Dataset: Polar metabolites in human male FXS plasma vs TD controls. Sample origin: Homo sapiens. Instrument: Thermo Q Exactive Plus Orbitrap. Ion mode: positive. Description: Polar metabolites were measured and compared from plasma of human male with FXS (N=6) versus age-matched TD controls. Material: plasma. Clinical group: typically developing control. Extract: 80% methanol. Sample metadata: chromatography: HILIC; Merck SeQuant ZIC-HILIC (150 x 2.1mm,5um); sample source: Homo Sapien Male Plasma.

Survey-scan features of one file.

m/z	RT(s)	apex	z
175.123	6	5.0e4	-
91.055	10	2.3e5	-
119.118	10	4.5e4	-
283.175	10	3.9e4	-
388.341	12	4.1e4	-
200.058	12	3.9e4	-
156.102	12	3.8e4	-
175.090	13	3.3e4	-
175.098	15	4.8e4	-
91.095	16	5.3e4	-
332.331	16	4.8e4	-
222.149	17	4.4e4	-
87.044	17	3.9e4	-
318.077	17	3.4e4	-
188.129	19	4.1e4	-
164.067	19	3.8e4	-
91.055	20	2.1e5	-
178.133	20	9.0e4	-
212.103	20	6.3e4	-
319.072	20	4.4e4	-
178.086	20	3.9e4	-
205.108	20	3.7e4	-
201.160	20	3.3e4	-
172.169	22	4.2e4	-
240.170	22	3.2e4	-
154.050	23	4.4e4	-
163.075	23	3.4e4	-
123.067	25	3.4e4	-
208.022	28	1.4e5	-
237.123	28	4.7e4	-
200.058	28	4.5e4	-
220.061	28	3.9e4	-
163.050	28	3.9e4	-
344.227	28	3.4e4	-
127.087	29	4.1e5	-
138.091	29	4.4e4	-
146.092	29	3.7e4	-
218.092	29	3.6e4	-
239.211	30	5.1e4	-
154.072	30	4.7e4	-
192.065	30	3.6e4	-
168.138	30	3.5e4	-
118.082	32	9.4e4	-
178.133	32	8.1e4	-
150.091	32	3.7e4	-
393.297	33	4.9e4	-
237.163	33	4.0e4	-
321.264	35	3.7e4	-
91.055	36	2.4e5	-
172.112	36	5.4e4	-
203.102	36	4.6e4	-
82.066	36	4.3e4	-
122.060	36	4.0e4	-
150.066	36	3.9e4	-
204.113	36	3.7e4	-
169.133	38	6.4e4	-
83.050	38	3.4e4	-
239.248	39	4.2e4	-
252.144	39	4.0e4	-
147.080	39	3.7e4	-
178.108	41	4.8e4	-
222.148	41	4.6e4	-
369.428	42	4.9e4	-
177.139	42	4.2e4	-
127.050	44	1.5e5	-
248.077	44	6.0e4	-
174.102	44	4.5e4	-
344.227	44	3.9e4	-
468.389	44	3.2e4	-
219.113	44	3.2e4	-
91.055	45	2.5e5	-
178.133	45	8.3e4	-
178.098	45	6.3e4	-
119.118	45	4.5e4	-
282.119	45	4.4e4	-
236.164	45	4.3e4	-
139.988	45	4.2e4	-
240.170	45	3.5e4	-
130.155	46	5.6e4	-
132.056	46	4.8e4	-
164.070	46	4.8e4	-
122.085	46	4.7e4	-
131.156	46	4.4e4	-
196.133	46	4.3e4	-
353.206	46	3.9e4	-
165.077	46	3.7e4	-
226.118	46	3.6e4	-
130.163	48	7.3e4	-
212.103	48	6.6e4	-
158.040	48	5.2e4	-
163.133	48	4.2e4	-
234.038	48	3.5e4	-
175.090	49	4.0e4	-
270.315	49	3.5e4	-
118.090	51	9.3e4	-
284.196	51	5.3e4	-
146.137	51	5.1e4	-
158.117	51	4.3e4	-
209.013	51	4.2e4	-
184.144	51	3.7e4	-
228.123	51	3.6e4	-
228.134	52	5.9e4	-
115.070	52	4.0e4	-
189.066	52	3.1e4	-
178.114	54	7.8e4	-
144.138	54	4.0e4	-
135.055	54	3.9e4	-
319.072	55	4.1e4	-
248.113	57	4.0e4	-
147.080	57	3.9e4	-
416.373	57	3.7e4	-
204.123	58	5.4e4	-
163.123	58	4.6e4	-
127.087	59	4.8e5	-
145.108	59	1.1e5	-
157.170	59	9.4e4	-
203.102	59	4.8e4	-
428.275	59	4.2e4	-
226.107	59	3.6e4	-
369.428	59	3.5e4	-
148.116	61	8.2e4	-
176.082	61	4.5e4	-
164.056	61	4.3e4	-
172.133	61	4.2e4	-
168.149	61	4.0e4	-
156.065	61	3.8e4	-
326.280	61	3.8e4	-
236.164	61	3.4e4	-
208.023	64	1.4e5	-
151.097	64	1.0e5	-
178.131	64	9.1e4	-
160.061	64	6.4e4	-
178.130	64	6.3e4	-
136.067	64	5.6e4	-
238.118	64	4.9e4	-
207.113	64	4.4e4	-
157.045	64	4.4e4	-
147.092	64	4.2e4	-
205.108	64	3.9e4	-
282.119	64	3.7e4	-
315.017	64	3.7e4	-
122.085	64	3.6e4	-
154.053	65	2.4e5	-
106.086	65	2.4e5	-
213.232	65	9.2e4	-
157.061	65	5.0e4	-
193.108	65	4.9e4	-
225.087	65	4.8e4	-
223.074	65	4.8e4	-
219.087	65	4.2e4	-
116.090	65	4.2e4	-
163.050	65	3.8e4	-
127.087	67	4.6e5	-
91.055	67	3.0e5	-
192.174	67	1.2e5	-
118.082	67	9.7e4	-
178.133	67	9.4e4	-
328.295	67	4.3e4	-
153.077	67	4.0e4	-
128.082	68	4.1e5	-
118.082	68	9.7e4	-
223.165	68	6.2e4	-
206.092	68	4.7e4	-
158.117	68	4.6e4	-
168.138	68	4.0e4	-
230.102	68	3.7e4	-
84.056	70	6.0e4	-
177.138	70	5.0e4	-
178.108	70	5.0e4	-
184.144	70	3.9e4	-
251.248	70	3.9e4	-
257.113	70	3.9e4	-
122.086	71	5.5e4	-
245.149	71	4.4e4	-
551.631	71	4.4e4	-
201.160	71	4.2e4	-
138.091	71	4.0e4	-
163.133	71	3.6e4	-
175.090	71	3.2e4	-
118.091	72	9.7e4	-
209.128	72	6.0e4	-
388.341	72	4.2e4	-
128.107	72	3.6e4	-
154.072	74	4.4e4	-
245.113	74	3.9e4	-
128.090	74	3.8e4	-
214.984	75	5.0e4	-
215.157	75	5.0e4	-
163.075	75	3.5e4	-
127.087	78	4.6e5	-
233.092	78	4.6e4	-
128.143	78	3.7e4	-
91.095	78	3.6e4	-
226.118	81	4.0e4	-
184.097	81	4.0e4	-
248.113	81	3.9e4	-
178.132	83	9.6e4	-
284.196	83	4.7e4	-
218.092	83	3.6e4	-
208.022	84	8.7e4	-
